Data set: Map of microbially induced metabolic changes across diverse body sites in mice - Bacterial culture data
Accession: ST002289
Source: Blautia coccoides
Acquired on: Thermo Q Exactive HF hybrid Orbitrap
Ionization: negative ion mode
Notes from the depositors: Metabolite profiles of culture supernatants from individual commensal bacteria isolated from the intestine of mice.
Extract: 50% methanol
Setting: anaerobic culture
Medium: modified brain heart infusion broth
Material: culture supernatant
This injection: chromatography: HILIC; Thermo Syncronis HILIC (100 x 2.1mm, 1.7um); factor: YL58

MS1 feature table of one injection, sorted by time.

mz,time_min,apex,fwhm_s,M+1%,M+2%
100.926,0.17,1.4e4,5,-,-
100.926,0.25,1.6e4,11,-,-
100.914,0.33,2.0e4,13,-,-
100.926,0.41,1.7e4,10,-,-
100.952,0.44,2.0e4,6,-,-
295.735,0.46,2.9e4,29,-,-
374.243,0.49,5.4e4,3,-,-
260.058,0.50,5.4e4,3,-,-
297.732,0.50,3.9e4,29,14,-
239.128,0.50,3.2e4,4,-,-
242.139,0.55,1.1e5,2,-,-
167.836,0.55,5.6e4,3,-,-
169.833,0.55,5.5e4,3,-,-
241.038,0.55,4.7e4,2,-,-
180.066,0.55,4.3e4,3,10,-
100.914,0.55,4.1e4,3,-,-
223.027,0.55,3.9e4,4,-,-
263.972,0.55,3.8e4,3,-,-
313.237,0.55,3.5e4,2,-,-
115.897,0.55,3.2e4,3,-,-
311.221,0.55,3.0e4,3,-,-
187.133,0.55,2.9e4,2,-,-
134.865,0.55,2.6e4,11,-,-
146.927,0.55,2.4e4,33,-,-
329.232,0.55,2.3e4,2,-,-
286.128,0.55,2.3e4,2,-,-
169.834,0.55,2.2e4,3,-,-
171.831,0.55,1.9e4,3,-,-
136.862,0.55,1.5e4,2,-,-
327.216,0.55,1.2e4,3,-,-
299.025,0.55,1.1e4,4,-,-
234.969,0.57,7.8e4,3,-,-
228.123,0.57,6.3e4,2,-,-
500.782,0.57,5.6e4,4,-,-
164.071,0.57,2.4e4,5,-,-
502.778,0.57,2.0e4,5,-,-
212.936,0.57,2.0e4,5,-,-
171.946,0.58,1.0e5,5,-,-
100.926,0.58,8.6e4,4,4,17
157.011,0.58,7.7e4,4,-,-
